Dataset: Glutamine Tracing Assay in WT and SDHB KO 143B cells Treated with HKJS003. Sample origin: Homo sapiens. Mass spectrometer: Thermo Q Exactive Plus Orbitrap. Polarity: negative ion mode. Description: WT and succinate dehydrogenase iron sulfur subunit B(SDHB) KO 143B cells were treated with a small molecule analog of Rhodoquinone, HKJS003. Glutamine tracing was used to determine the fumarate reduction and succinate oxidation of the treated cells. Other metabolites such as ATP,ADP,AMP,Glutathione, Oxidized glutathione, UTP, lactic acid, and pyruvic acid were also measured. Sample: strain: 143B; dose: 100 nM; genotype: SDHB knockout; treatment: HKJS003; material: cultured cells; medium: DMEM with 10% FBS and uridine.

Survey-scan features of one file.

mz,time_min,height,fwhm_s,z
158.054,7.24,8.1e4,9,-
197.083,7.24,8.1e4,6,-
174.041,7.24,8.1e4,6,-
255.822,7.24,8.0e4,6,-
218.068,7.24,7.7e4,23,-
230.068,7.24,7.7e4,7,-
189.041,7.24,7.3e4,6,-
187.073,7.24,5.6e4,7,-
225.089,7.24,2.1e5,10,-
242.105,7.24,1.0e5,10,-
255.100,7.24,1.0e5,9,-
227.069,7.24,5.9e4,9,-
78.918,7.26,4.7e5,7,-
110.035,7.26,4.6e5,25,-
161.045,7.26,3.9e5,19,-
177.077,7.26,3.4e5,26,-
119.024,7.26,3.0e5,25,-
94.003,7.26,2.8e5,4,-
117.019,7.26,2.3e5,6,-
150.030,7.26,2.3e5,27,-
152.046,7.26,2.2e5,10,-
164.046,7.26,2.2e5,26,-
138.030,7.26,2.1e5,12,-
166.061,7.26,1.9e5,10,-
155.035,7.26,1.9e5,10,-
191.057,7.26,1.9e5,25,-
203.093,7.26,1.8e5,12,-
94.029,7.26,1.8e5,25,-
188.057,7.26,1.8e5,43,-
200.057,7.26,1.7e5,10,-
191.093,7.26,1.6e5,10,-
147.030,7.26,1.6e5,10,-
174.078,7.26,1.6e5,23,-
178.061,7.26,1.6e5,12,-
132.019,7.26,1.6e5,10,-
162.030,7.26,1.5e5,9,-
243.100,7.26,1.5e5,7,-
162.078,7.26,1.5e5,25,-
230.105,7.26,1.4e5,7,-
115.014,7.26,1.4e5,23,-
169.051,7.26,1.3e5,12,-
137.046,7.26,1.3e5,9,-
176.046,7.26,1.2e5,9,-
185.046,7.26,1.1e5,4,-
79.029,7.26,1.0e5,9,-
149.035,7.26,9.9e4,26,-
92.032,7.26,9.7e4,7,-
118.004,7.26,9.7e4,9,-
123.030,7.26,9.2e4,9,-
201.089,7.26,7.8e4,9,-
94.040,7.26,7.7e4,22,-
141.030,7.26,7.3e4,10,-
147.055,7.26,7.2e4,7,-
119.946,7.26,7.1e4,7,-
219.088,7.26,7.0e4,6,-
190.062,7.26,6.8e4,7,-
84.019,7.26,6.8e4,16,-
155.045,7.26,6.6e4,12,-
234.100,7.26,6.5e4,9,-
142.050,7.26,6.3e4,17,-
162.040,7.28,1.6e5,10,-
171.831,7.28,7.8e4,10,-
316.097,7.28,5.8e4,10,-
366.109,7.31,4.1e5,14,-
197.807,7.31,4.0e5,19,-
195.810,7.31,2.9e5,20,-
169.833,7.31,1.4e5,14,-
102.055,7.33,2.3e5,23,-
322.083,7.33,1.9e5,11,-
143.034,7.33,1.5e5,22,-
182.963,7.33,9.4e4,33,-
284.032,7.33,9.2e4,4,-
171.077,7.33,8.6e4,19,-
221.997,7.33,8.5e4,9,-
165.019,7.33,5.5e4,10,-
128.071,7.33,5.3e4,6,-
335.050,7.34,8.0e4,7,-
320.111,7.34,6.1e4,10,-
310.062,7.36,3.0e5,14,-
305.045,7.36,1.8e5,14,1
135.894,7.36,1.2e5,20,-
139.014,7.36,8.5e4,23,-
246.947,7.36,7.4e4,5,-
168.835,7.36,7.3e4,10,-
224.980,7.36,5.3e4,7,-
252.884,7.36,6.3e4,7,-
166.012,7.38,2.3e5,9,-
199.804,7.38,2.1e5,19,-
170.832,7.38,1.3e5,13,-
471.079,7.38,1.2e5,7,1
149.035,7.38,9.0e4,6,-
383.115,7.38,8.8e4,13,-
127.050,7.38,8.2e4,6,-
248.945,7.38,7.5e4,5,-
180.077,7.38,7.1e4,7,-
316.981,7.38,7.1e4,9,-
220.083,7.38,6.6e4,14,-
74.961,7.38,6.0e4,10,-
284.032,7.38,8.8e4,9,-
470.083,7.38,6.4e4,9,-
93.008,7.40,5.0e5,19,-
282.034,7.40,4.8e5,9,-
173.092,7.40,4.1e5,16,-
214.073,7.40,2.7e5,19,-
378.098,7.40,2.6e5,8,1
318.010,7.40,2.2e5,9,-
360.011,7.40,2.1e5,7,-
239.004,7.40,1.9e5,9,-
168.018,7.40,1.9e5,7,-
174.078,7.40,1.6e5,17,-
196.062,7.40,1.3e5,13,-
140.071,7.40,1.2e5,14,-
290.088,7.40,1.1e5,9,-
135.067,7.40,1.1e5,14,-
369.121,7.40,9.5e4,9,-
362.957,7.40,8.9e4,6,1
205.052,7.40,8.7e4,9,-
230.068,7.40,8.1e4,6,-
187.073,7.40,8.1e4,14,-
212.057,7.40,7.9e4,7,-
254.882,7.40,7.3e4,7,-
260.998,7.40,7.2e4,6,-
153.030,7.40,6.5e4,19,-
262.996,7.40,6.4e4,6,-
234.100,7.40,6.2e4,6,-
259.959,7.40,6.0e4,6,-
257.962,7.40,5.4e4,7,-
209.934,7.43,3.4e5,12,-
284.115,7.43,2.1e5,6,-
123.019,7.43,2.0e5,20,-
78.958,7.43,1.9e5,6,-
212.094,7.43,1.9e5,19,-
144.029,7.43,1.5e5,9,-
211.931,7.43,1.4e5,12,-
201.088,7.43,1.4e5,12,-
328.169,7.43,1.1e5,14,-
438.985,7.43,1.1e5,6,1
158.035,7.43,1.0e5,16,-
148.062,7.43,9.0e4,43,-
227.104,7.43,9.0e4,17,-
154.086,7.43,8.7e4,10,-
227.069,7.43,6.8e4,17,-
249.089,7.43,6.1e4,6,-
222.098,7.43,5.6e4,7,-
277.104,7.43,5.4e4,9,-
387.004,7.43,5.4e4,4,-
303.002,7.43,3.2e5,8,1
253.121,7.43,1.9e5,28,-
331.919,7.43,1.5e5,17,-
383.143,7.43,6.7e4,17,-
259.059,7.43,5.9e4,10,-
172.957,7.45,4.4e5,26,-
314.906,7.45,3.6e5,16,-
138.874,7.45,3.5e5,12,-
211.001,7.45,2.4e5,9,-
168.831,7.45,2.1e5,26,-
150.886,7.45,1.8e5,19,-
200.806,7.45,1.3e5,16,-
144.865,7.45,1.2e5,16,-
251.128,7.45,1.2e5,6,-
232.094,7.45,1.2e5,12,-
140.872,7.45,9.8e4,12,-
266.804,7.45,9.7e4,16,-
369.128,7.45,7.0e4,10,-
250.131,7.45,5.9e4,7,-
532.108,7.45,5.4e4,10,-
288.909,7.46,5.1e5,17,-
426.994,7.46,9.5e4,7,-
556.966,7.46,6.3e4,7,-
114.030,7.48,4.4e5,12,-
338.966,7.48,3.2e5,7,-
336.899,7.48,2.7e5,17,-
136.876,7.48,2.6e5,14,-
340.963,7.48,2.4e5,7,1
268.801,7.48,1.9e5,12,-
152.883,7.48,1.8e5,20,-
287.912,7.48,1.8e5,17,1
349.017,7.48,1.4e5,7,-
174.946,7.48,1.4e5,14,-
244.167,7.48,9.7e4,10,-
195.010,7.48,9.6e4,9,-
116.003,7.48,8.3e4,9,-
335.903,7.48,7.1e4,16,-
328.116,7.48,5.8e4,13,-
277.931,7.48,5.8e4,19,-
221.049,7.48,5.6e4,3,-
302.990,7.48,2.0e5,7,1
364.889,7.48,1.6e5,22,-
312.091,7.48,1.6e5,23,-
549.040,7.48,5.3e4,6,-
91.029,7.50,4.9e5,4,-
192.051,7.50,4.3e5,10,-
78.958,7.50,3.9e5,22,-
363.023,7.50,3.7e5,12,1
145.061,7.50,3.0e5,14,-
169.097,7.50,2.8e5,23,-
311.094,7.50,2.6e5,23,-
193.013,7.50,2.6e5,12,-
306.077,7.50,2.4e5,23,1
233.924,7.50,1.7e5,23,-
257.925,7.50,1.7e5,16,-
154.946,7.50,1.5e5,25,-
132.945,7.50,1.3e5,22,-
406.903,7.50,1.2e5,16,-
270.798,7.50,1.2e5,12,-
362.027,7.50,1.2e5,9,-
155.035,7.50,1.1e5,7,-
210.842,7.50,9.8e4,14,-
154.880,7.50,8.7e4,12,-
198.808,7.50,8.6e4,23,-
342.077,7.50,7.9e4,9,-
275.935,7.50,7.6e4,18,-
284.775,7.50,7.0e4,9,-
260.918,7.50,6.7e4,17,-
389.019,7.50,6.5e4,13,-
332.916,7.50,2.6e5,17,-
252.055,7.50,2.0e5,12,-
329.923,7.50,1.7e5,18,-
241.084,7.50,1.2e5,7,-
247.040,7.50,8.2e4,32,-
249.024,7.50,5.4e4,12,-
276.932,7.52,3.3e5,17,-
155.910,7.52,2.2e5,23,-
311.912,7.52,2.2e5,16,-
157.907,7.52,1.8e5,20,-
267.035,7.52,1.4e5,10,-
162.078,7.52,1.4e5,16,-
234.921,7.52,1.4e5,22,-
259.921,7.52,1.2e5,19,-
199.073,7.52,1.1e5,6,-
146.866,7.52,1.0e5,19,-
146.862,7.52,8.7e4,6,-
200.951,7.52,8.1e4,16,-
371.009,7.52,7.8e4,12,1
441.000,7.52,7.7e4,11,-
236.928,7.52,7.0e4,19,-
228.064,7.52,6.6e4,12,-
315.905,7.52,5.7e4,17,-
339.967,7.52,5.7e4,7,-
250.049,7.52,5.5e4,9,-
311.042,7.52,5.4e4,10,-
371.137,7.53,9.9e4,7,1
366.886,7.53,7.7e4,21,-
228.089,7.55,2.1e5,16,-
310.902,7.55,1.8e5,20,-
117.020,7.55,1.7e5,9,-
234.931,7.55,1.5e5,19,-
193.073,7.55,1.4e5,17,-
151.062,7.55,1.4e5,17,-
206.072,7.55,1.4e5,13,-
137.046,7.55,1.3e5,16,-
226.073,7.55,1.2e5,14,-
370.869,7.55,1.1e5,18,-
159.030,7.55,1.1e5,7,-
182.046,7.55,9.8e4,9,-
176.046,7.55,9.6e4,16,-
197.083,7.55,9.1e4,6,-
162.030,7.55,9.1e4,7,-
213.078,7.55,8.8e4,7,-
172.070,7.55,8.4e4,9,-
246.100,7.55,8.1e4,9,-
257.116,7.55,8.1e4,9,-
118.004,7.55,7.7e4,6,-
267.100,7.55,7.7e4,16,1
190.892,7.55,7.6e4,14,-
209.067,7.55,6.2e4,9,-
144.066,7.55,5.8e4,6,-
238.085,7.55,5.8e4,4,-
307.073,7.55,5.7e4,20,-
229.073,7.55,5.5e4,4,-
337.898,7.55,6.3e4,17,-
292.892,7.57,1.7e5,17,-
110.898,7.57,1.0e5,29,-
251.945,7.57,9.2e4,17,-
98.973,7.57,6.8e4,14,-
146.058,7.57,6.3e4,10,-
396.865,7.57,6.1e4,17,-
346.891,7.58,2.6e5,17,-
348.888,7.58,1.0e5,19,1
252.942,7.60,3.7e5,19,-
197.957,7.60,2.7e5,20,-
239.105,7.60,1.8e5,20,-
254.939,7.60,1.5e5,20,-
229.084,7.60,1.3e5,8,-
144.869,7.60,9.7e4,20,-
253.942,7.60,7.8e4,14,-
225.054,7.60,7.7e4,4,-
229.049,7.60,5.8e4,4,-
365.889,7.60,5.7e4,16,-
288.120,7.60,5.7e4,13,-
242.961,7.60,5.6e4,9,-
442.867,7.60,5.5e4,20,-
134.883,7.62,2.2e5,20,-
196.064,7.62,1.5e5,20,-
108.901,7.62,1.4e5,32,-
199.953,7.62,1.2e5,20,-
163.039,7.62,1.0e5,20,-
279.048,7.62,6.2e4,13,-
207.088,7.64,1.6e5,27,-
288.877,7.64,1.5e5,14,-
208.085,7.64,8.8e4,7,-
348.087,7.64,7.9e4,13,-
346.879,7.64,7.5e4,20,-
328.925,7.64,7.4e4,19,-
129.031,7.67,6.6e4,6,-
119.034,7.69,2.7e5,13,-
286.139,7.69,5.8e4,13,-
286.880,7.70,1.9e5,14,-
129.892,7.72,3.3e5,20,-
326.065,7.72,1.9e5,14,1
161.056,7.72,1.8e5,17,-
70.945,7.72,1.4e5,20,-
142.972,7.72,1.3e5,12,-
177.041,7.72,9.8e4,6,-
193.978,7.72,9.1e4,9,-
178.061,7.72,8.8e4,6,-
132.019,7.72,7.8e4,6,-
197.022,7.72,7.5e4,6,-
142.040,7.72,6.3e4,7,-
215.093,7.72,6.1e4,6,-
199.062,7.72,5.7e4,6,-
280.132,7.72,5.6e4,19,-
284.126,7.72,5.8e4,19,-
250.093,7.74,1.8e5,10,-
195.976,7.74,1.4e5,10,-
209.094,7.74,1.2e5,12,-
175.072,7.74,1.2e5,9,-
72.942,7.74,1.1e5,19,-
438.985,7.74,8.1e4,10,-
245.125,7.74,8.0e4,9,-
189.088,7.74,6.6e4,9,-
251.090,7.74,5.6e4,7,-
201.113,7.74,5.6e4,9,-
361.007,7.74,4.2e5,10,1
268.902,7.74,1.1e5,7,-
87.007,7.76,5.1e5,20,-
318.010,7.76,4.1e5,9,-
282.034,7.76,4.1e5,9,-
160.061,7.76,3.6e5,10,-
176.056,7.76,2.6e5,9,-
112.998,7.76,1.7e5,27,-
360.011,7.76,1.3e5,9,-
233.043,7.76,1.2e5,7,-
110.925,7.76,1.1e5,26,-
152.072,7.76,1.1e5,24,-
134.864,7.76,1.1e5,35,-
276.057,7.76,8.9e4,7,-
105.037,7.76,8.5e4,10,-
218.040,7.76,8.0e4,7,-
321.049,7.76,7.9e4,7,-
327.037,7.76,7.1e4,9,-
344.110,7.76,7.0e4,9,-
236.077,7.76,6.8e4,11,-
241.029,7.77,2.0e5,7,-
187.097,7.79,3.1e5,26,-
205.052,7.79,2.2e5,9,-
105.018,7.79,2.2e5,30,-
154.027,7.79,2.0e5,6,-
140.045,7.79,1.9e5,9,-
193.073,7.79,1.7e5,9,-
102.018,7.79,1.6e5,30,-
139.050,7.79,1.6e5,9,-
239.077,7.79,1.3e5,12,-
147.030,7.79,1.3e5,7,-
266.116,7.79,1.0e5,7,-
153.030,7.79,1.0e5,7,-
107.037,7.79,9.5e4,10,-
216.927,7.79,9.5e4,6,-
243.026,7.79,9.2e4,6,-
185.046,7.79,8.2e4,7,-
221.067,7.79,8.0e4,4,-
135.067,7.79,7.3e4,6,-
328.062,7.79,6.9e4,12,-
282.778,7.79,6.6e4,3,-
240.032,7.79,6.3e4,4,-
245.078,7.79,5.9e4,9,-
247.023,7.79,5.8e4,4,-
245.924,7.79,1.3e5,6,-
240.100,7.79,5.5e4,6,-
195.810,7.81,5.0e5,9,-
246.922,7.81,3.6e5,7,-
277.051,7.81,3.6e5,11,1
217.021,7.81,3.6e5,9,-
217.018,7.81,3.6e5,9,-
158.081,7.81,3.1e5,30,-
199.804,7.81,2.6e5,7,-
132.867,7.81,2.5e5,23,-
311.103,7.81,2.3e5,7,1
218.103,7.81,2.3e5,33,-
192.066,7.81,2.0e5,36,-
150.886,7.81,1.8e5,7,-
211.973,7.81,1.7e5,7,-
213.971,7.81,1.5e5,7,-
103.998,7.81,1.5e5,28,-
239.140,7.81,1.4e5,42,-
129.018,7.81,1.3e5,37,-
329.153,7.81,1.1e5,12,-
217.133,7.81,1.1e5,6,-
247.920,7.81,1.0e5,6,-
170.832,7.81,9.0e4,6,-
